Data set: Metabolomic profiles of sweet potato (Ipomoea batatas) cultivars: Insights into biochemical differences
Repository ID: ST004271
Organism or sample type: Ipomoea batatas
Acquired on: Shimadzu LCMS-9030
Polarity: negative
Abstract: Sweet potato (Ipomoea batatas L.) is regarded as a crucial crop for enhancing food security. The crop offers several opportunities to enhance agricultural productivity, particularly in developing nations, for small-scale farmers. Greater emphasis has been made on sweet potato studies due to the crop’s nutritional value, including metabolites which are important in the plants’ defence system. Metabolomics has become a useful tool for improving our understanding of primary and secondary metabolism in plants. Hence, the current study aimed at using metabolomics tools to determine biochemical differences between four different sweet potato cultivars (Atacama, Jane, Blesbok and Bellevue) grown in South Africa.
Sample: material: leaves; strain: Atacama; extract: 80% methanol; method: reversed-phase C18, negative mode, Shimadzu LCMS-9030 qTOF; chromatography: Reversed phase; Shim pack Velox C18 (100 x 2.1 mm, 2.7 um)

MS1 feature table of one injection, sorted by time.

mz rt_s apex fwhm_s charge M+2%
470.9013 32 4.0e3 1 1 -
756.8290 32 2.3e3 1 - -
668.8441 32 2.2e3 1 1 -
528.8664 32 1.5e3 1 - -
398.8988 32 1.4e3 1 - -
643.8470 32 1.3e3 1 - -
755.8293 32 1.3e3 1 - -
382.9255 32 1.1e3 3 - -
652.8702 32 1.1e3 1 - -
538.8890 33 3.9e3 1 1 76
340.9469 33 3.2e3 1 1 33
526.8656 33 2.8e3 1 - -
476.8591 33 1.7e3 1 - -
303.9119 33 1.5e3 2 - -
397.9030 33 1.3e3 1 - -
692.8406 33 1.1e3 1 - -
356.9207 33 3.5e3 1 1 51
638.8240 33 3.1e3 1 1 104
622.8511 33 3.0e3 1 - -
724.7906 33 2.3e3 1 - -
706.8128 33 2.1e3 1 1 -
492.8957 33 1.7e3 1 - -
278.9159 33 1.6e3 1 - -
722.7880 33 1.6e3 1 - -
408.9340 33 1.5e3 1 - -
544.8422 33 1.5e3 1 - -
362.8789 33 1.4e3 1 - -
628.8047 33 1.4e3 1 - -
560.8210 33 1.3e3 1 - -
744.7828 33 1.2e3 1 - -
116.9861 33 1.1e3 3 - -
115.9895 33 1.1e3 3 - -
752.8065 33 1.0e3 1 - -
606.8756 33 1.0e3 1 - -
524.8439 33 3.8e3 1 1 70
592.8313 33 3.5e3 1 1 73
382.1364 33 2.9e3 2 1 -
608.8044 33 2.8e3 1 1 -
676.7940 33 2.1e3 1 - -
130.9835 33 1.9e3 4 - -
294.9533 33 1.7e3 1 - -
576.8576 33 1.6e3 1 - -
612.8259 33 1.6e3 1 - -
660.8179 33 1.5e3 1 - -
446.8393 33 1.5e3 1 - -
336.1298 33 1.3e3 2 - -
546.8398 33 1.3e3 1 - -
630.8010 33 1.2e3 1 - -
714.7640 33 1.2e3 1 - -
678.7926 33 1.2e3 1 - -
578.8632 33 1.2e3 1 - -
462.8777 33 1.1e3 2 - -
378.9153 33 2.7e3 1 - -
478.8528 33 1.8e3 2 - -
562.8146 33 1.5e3 2 - -
646.7749 33 1.5e3 1 - -
444.8812 33 1.5e3 1 - -
598.7846 33 1.4e3 1 - -
692.7654 33 1.4e3 1 - -
248.8977 33 1.3e3 1 - -
432.8554 33 1.3e3 1 - -
682.7436 33 1.2e3 1 - -
684.7427 33 1.2e3 1 - -
600.7822 33 1.2e3 1 - -
516.8195 33 1.1e3 1 - -
416.8228 33 1.1e3 2 - -
694.7672 33 1.1e3 1 - -
798.7211 33 1.0e3 1 - -
384.8610 33 1.5e3 1 - -
332.8607 33 1.4e3 1 - -
494.8248 33 1.1e3 1 - -
448.8347 33 1.1e3 1 - -
232.9115 33 1.0e3 1 - -
648.7751 33 9.8e2 1 - -
582.8020 33 9.8e2 1 - -
400.8377 34 2.2e3 2 - -
484.8049 34 1.4e3 1 - -
280.9093 34 1.4e3 2 - -
148.9493 34 1.1e3 2 - -
112.9852 34 2.7e3 2 - -
401.0170 34 1.8e3 2 - -
296.8820 34 1.7e3 2 - -
402.8338 34 1.5e3 2 - -
364.8716 34 1.3e3 2 - -
415.1460 34 3.3e3 3 1 -
545.1134 34 2.4e3 2 - -
131.0455 34 1.6e3 2 - -
286.8577 34 9.8e2 1 - -
118.9305 34 1.0e3 2 - -
220.0824 35 1.4e3 3 - -
145.0616 35 1.1e3 2 - -
455.1012 35 1.9e3 2 - -
555.0386 35 1.1e3 2 - -
535.0834 35 1.0e3 2 - -
259.0430 35 3.7e3 1 - -
299.0984 35 3.3e3 24 - -
113.0240 35 2.4e3 6 - -
119.0345 35 2.4e3 5 - -
143.0346 35 1.5e3 6 - -
275.0176 35 3.5e3 2 - -
461.0474 35 3.4e3 2 1 54
298.1140 35 1.7e3 2 - -
253.0929 35 1.6e3 13 - -
284.0988 35 1.5e3 2 - -
104.0350 35 1.4e3 2 - -
118.0506 35 1.3e3 1 - -
545.0102 35 1.2e3 2 - -
181.0612 35 1.1e3 1 - -
209.0632 35 1.0e3 1 - -
473.1620 36 2.3e3 1 - -
446.1527 36 2.1e3 1 - -
460.1674 36 1.9e3 1 - -
266.9861 36 1.1e3 3 - -
249.0145 36 1.0e3 3 - -
180.0595 36 2.9e3 6 - -
437.0705 36 2.5e3 3 - -
149.0452 36 2.0e3 5 - -
395.0601 36 2.0e3 3 - -
415.0419 36 1.7e3 3 - -
447.1353 36 1.7e3 1 - -
367.1055 36 1.5e3 1 - -
453.0163 36 1.1e3 6 - -
365.0484 36 1.1e3 2 - -
487.1782 36 9.9e2 1 - -
401.1304 36 3.7e3 2 1 -
431.1417 36 1.7e3 2 - -
607.1056 36 1.7e3 4 - -
477.1455 36 1.6e3 2 - -
491.1621 36 1.0e3 1 - -
289.0694 36 1.6e3 6 - -
451.0184 36 1.6e3 5 - -
135.0294 36 1.5e3 4 - -
445.1559 36 1.1e3 3 - -
291.0488 37 2.7e3 6 - -
146.0454 37 2.5e3 6 - -
264.9886 37 2.1e3 3 - -
486.2196 37 1.7e3 3 - -
488.1636 37 1.6e3 3 - -
478.0377 37 1.3e3 3 - -
539.1387 37 1.7e3 5 - -
353.1087 37 1.4e3 4 - -
536.1809 37 1.7e3 3 - -
191.3815 37 1.5e3 3 - -
489.1813 37 1.5e3 3 - -
695.2262 37 1.3e3 3 - -
605.1939 37 1.0e3 5 - -
131.0347 37 1.1e3 9 - -
365.0805 37 3.4e3 5 - -
347.0596 37 2.3e3 3 - -
177.0401 37 1.4e3 15 - -
237.0614 37 1.1e3 7 - -
550.1710 37 1.1e3 3 - -
507.1572 38 2.8e3 3 1 -
566.1581 38 9.9e2 5 - -
475.1307 38 3.1e3 4 - -
379.1068 38 3.0e3 2 - -
601.1758 38 1.6e3 5 - -
273.0382 38 1.0e3 8 - -
173.0449 38 1.5e3 7 - -
337.0779 38 1.3e3 3 - -
191.2781 38 1.1e3 2 - -
195.0507 39 2.6e3 5 - -
385.1255 39 2.6e3 4 - -
458.9965 39 9.7e2 5 - -
435.1262 39 2.6e3 4 1 -
303.0483 39 2.3e3 5 - -
245.0430 39 1.8e3 7 - -
223.0458 39 1.5e3 6 - -
267.0721 39 2.0e3 6 - -
101.0239 39 1.7e3 12 - -
191.9304 39 1.1e3 9 - -
390.1100 39 1.7e3 3 - -
377.0496 39 9.9e2 5 - -
259.0228 39 9.9e2 8 - -
191.9786 39 9.6e2 11 - -
226.9964 39 1.5e3 7 - -
254.0518 40 3.8e3 6 - -
437.0348 40 1.3e3 13 - -
645.0266 40 9.8e2 6 - -
191.9136 40 9.7e2 10 - -
571.0930 40 2.6e3 13 1 -
289.0309 40 2.3e3 8 - -
436.9871 40 1.2e3 4 - -
400.9541 40 1.2e3 12 - -
254.0153 40 9.9e2 6 - -
281.0511 40 2.0e3 5 - -
707.0192 40 1.3e3 10 - -
391.0692 40 1.3e3 16 - -
191.2602 40 1.2e3 7 - -
191.8953 40 9.8e2 11 - -
275.0209 41 1.4e3 5 - -
239.0771 41 3.4e3 9 - -
142.9983 41 1.8e3 7 - -
547.0389 41 1.8e3 9 - -
415.0054 41 1.5e3 9 - -
241.0121 41 1.0e3 6 - -
191.3952 41 1.6e3 2 - -
846.8452 41 1.2e3 5 - -
452.9719 41 1.2e3 3 - -
191.2915 41 1.4e3 6 - -
304.9916 41 1.0e3 5 - -
666.9678 41 1.0e3 6 - -
362.9975 42 3.7e3 11 - -
145.0138 42 1.8e3 8 - -
356.9271 42 1.0e3 11 - -
191.9602 42 9.7e2 8 - -
454.9795 42 1.3e3 4 - -
534.9513 42 1.1e3 8 - -
462.8723 42 1.1e3 7 - -
219.0145 42 2.5e3 10 - -
191.3114 42 1.9e3 7 3 -
191.3630 42 1.7e3 3 - -
562.9319 42 1.0e3 8 - -
647.0111 42 9.7e2 3 - -
364.9001 42 1.6e3 10 - -
384.9739 42 1.4e3 8 - -
374.9977 42 1.1e3 8 - -
496.9149 43 2.3e3 7 - -
786.9145 43 1.3e3 6 - -
644.9884 43 1.2e3 8 - -
174.0122 43 1.2e3 8 - -
918.9262 43 1.1e3 5 - -
570.9401 43 1.1e3 3 - -
580.9040 43 1.0e3 4 - -
191.6338 43 9.8e2 3 - -
688.9427 43 3.0e3 6 - -
808.8919 43 1.7e3 6 - -
454.9779 43 1.7e3 6 - -
443.9797 43 1.6e3 3 - -
694.9460 43 1.3e3 6 - -
190.9781 43 1.3e3 2 - -
940.9037 43 1.2e3 5 - -
558.9282 43 1.1e3 5 - -
650.9870 43 3.4e3 6 1 -
480.9398 43 2.8e3 8 - -
635.0085 43 2.6e3 5 - -
629.0086 43 1.6e3 6 - -
684.9607 43 1.4e3 6 - -
656.9865 43 1.4e3 6 - -
792.9145 43 1.1e3 5 - -
710.9215 43 1.9e3 7 - -
824.8699 43 1.5e3 6 - -
470.9587 43 1.1e3 7 - -
540.9510 44 4.0e3 7 - -
672.9644 44 3.8e3 6 1 32
433.0031 44 3.5e3 7 - -
578.9076 44 2.7e3 7 - -
594.8844 44 2.5e3 7 - -
399.0299 44 1.3e3 11 - -
542.9476 44 1.3e3 5 - -
676.8781 44 1.2e3 5 - -
690.9420 44 1.2e3 5 - -
417.0239 44 2.5e3 8 - -
446.8928 44 1.4e3 7 - -
134.0469 44 1.4e3 9 - -
902.9493 44 1.2e3 4 - -
726.8986 44 1.2e3 6 - -
524.9713 44 1.0e3 5 - -
435.0134 44 1.1e3 3 - -
770.9340 44 1.1e3 3 - -
611.1458 44 1.1e3 15 - -
502.9875 44 1.6e3 7 - -
464.9630 44 1.1e3 8 - -
435.9590 45 3.4e3 6 1 -
460.9584 45 2.2e3 7 - -
326.9439 45 3.9e3 8 - -
473.9148 45 2.4e3 6 - -
554.9692 45 1.3e3 6 - -
191.2243 45 1.1e3 7 - -
190.9694 45 1.1e3 2 - -
541.9483 45 9.8e2 3 - -
310.9693 45 2.3e3 13 - -
348.9249 45 1.4e3 12 - -
570.9405 45 1.0e3 2 - -
243.0613 45 1.1e3 9 - -
531.0615 45 9.7e2 11 - -
427.0051 46 2.0e3 7 - -
318.9710 46 1.4e3 12 - -
340.9551 46 1.2e3 6 - -
288.9874 46 1.8e3 9 - -
302.9933 46 1.8e3 6 - -
221.0302 46 1.3e3 7 - -
117.0190 47 1.7e3 6 - -
413.0938 47 1.0e3 5 - -
563.1473 47 9.8e2 4 - -
405.0642 48 3.1e3 19 - -
513.1148 48 2.5e3 11 - -
459.1363 48 1.5e3 6 - -
435.9960 48 1.1e3 10 - -
371.8830 48 1.3e3 14 - -
441.0776 48 1.2e3 15 - -
435.0181 48 1.1e3 1 - -
302.9963 48 1.6e3 2 - -
337.0446 48 1.2e3 9 - -
440.0817 48 2.0e3 16 - -
347.0590 48 1.3e3 6 - -
586.0479 48 1.2e3 11 - -
535.1760 48 1.1e3 2 - -
175.0243 48 9.6e2 9 - -
147.0295 49 3.3e3 10 - -
312.0953 49 1.2e3 11 - -
347.0220 49 1.9e3 10 - -
599.0663 49 1.0e3 8 - -
282.0845 49 1.0e3 4 - -
436.9999 49 9.8e2 3 - -
333.9269 49 1.3e3 16 - -
326.9807 49 1.3e3 16 - -
318.0584 50 1.5e3 4 - -
540.9482 50 1.2e3 3 - -
555.1161 50 1.3e3 8 - -
505.1418 50 1.3e3 8 - -
303.0341 50 1.0e3 10 - -
484.0165 51 1.9e3 11 - -
645.1901 51 1.3e3 6 - -
415.1460 51 1.3e3 11 - -
406.0313 51 1.1e3 2 - -
311.0062 51 1.1e3 10 - -
319.0068 51 1.5e3 12 - -
302.9957 51 1.4e3 7 - -
370.0865 51 2.5e3 10 - -
467.0506 51 1.3e3 8 - -
462.1558 52 1.2e3 11 - -
347.0230 52 1.2e3 5 - -
147.0661 52 1.1e3 7 - -
379.0342 52 1.5e3 7 - -
471.0765 54 1.4e3 15 - -
289.9367 54 1.2e3 20 - -
133.0502 54 1.3e3 6 - -
277.0927 54 1.1e3 6 - -
449.0948 55 9.7e2 8 - -
301.0930 55 1.6e3 7 - -
355.1250 55 1.8e3 6 - -
435.1197 56 9.9e2 4 - -
333.9631 56 1.5e3 16 - -
193.0532 56 1.4e3 8 - -
309.1187 56 1.5e3 12 - -
457.0677 56 1.2e3 9 - -
501.1469 56 2.3e3 9 - -
259.0433 56 1.4e3 20 - -
455.1020 57 1.3e3 19 - -
347.0986 57 1.2e3 5 - -
389.0503 57 9.7e2 7 - -
381.0138 57 3.6e3 15 1 -
332.0705 57 1.1e3 7 - -
127.0032 57 1.6e3 7 - -
379.1067 57 1.1e3 9 - -
339.0939 58 1.3e3 7 - -
372.1017 58 2.2e3 10 - -
379.0477 58 1.0e3 1 - -
373.0746 59 1.2e3 8 - -
275.0005 60 1.1e3 2 - -
423.0596 60 1.1e3 12 - -
315.0722 60 3.3e3 18 - -
243.0519 60 1.6e3 7 - -
397.0625 62 1.6e3 7 - -
411.0784 62 1.3e3 14 - -
379.0524 62 1.3e3 5 - -
566.1247 63 1.9e3 14 - -
345.0834 63 2.0e3 10 - -
371.0619 64 1.3e3 13 - -
282.0104 64 1.3e3 12 - -
311.0775 64 1.7e3 10 - -
395.0294 64 3.5e3 10 - -
300.0208 64 1.8e3 13 - -
335.0548 64 1.1e3 7 - -
430.0925 64 1.1e3 11 - -
327.0220 65 9.7e2 11 - -
254.9913 65 1.3e3 12 - -
137.0240 66 1.1e3 9 - -
274.9994 67 1.8e3 14 - -
164.0715 68 3.0e3 5 - -
463.1099 68 1.6e3 10 - -
325.1143 68 1.5e3 16 - -
473.1309 70 1.0e3 13 - -
193.0508 71 1.3e3 11 - -
131.0346 72 1.1e3 5 - -
504.1448 72 1.4e3 10 - -
303.0616 75 1.1e3 17 - -
431.1195 76 2.2e3 17 - -
391.0638 76 1.2e3 5 - -
465.0680 77 1.0e3 2 - -
353.2240 77 1.1e3 3 - -
467.0521 79 1.2e3 5 - -
422.0737 79 1.0e3 7 - -
413.0436 79 1.0e3 12 - -
178.9944 80 2.2e3 1 - -
353.6342 80 1.2e3 1 - -
473.0397 80 3.2e3 19 - -
746.1518 81 1.1e3 2 - -
434.1028 81 1.5e3 10 - -
467.0520 81 1.3e3 6 - -
353.4854 82 1.3e3 3 - -
452.0609 82 2.3e3 16 - -
477.9570 82 1.2e3 11 - -
178.9910 83 3.0e3 3 - -
377.0765 84 1.5e3 4 - -
495.9950 84 3.6e3 19 - -
355.2315 84 1.0e3 1 - -
315.1087 85 1.5e3 10 - -
442.9840 85 1.1e3 23 - -
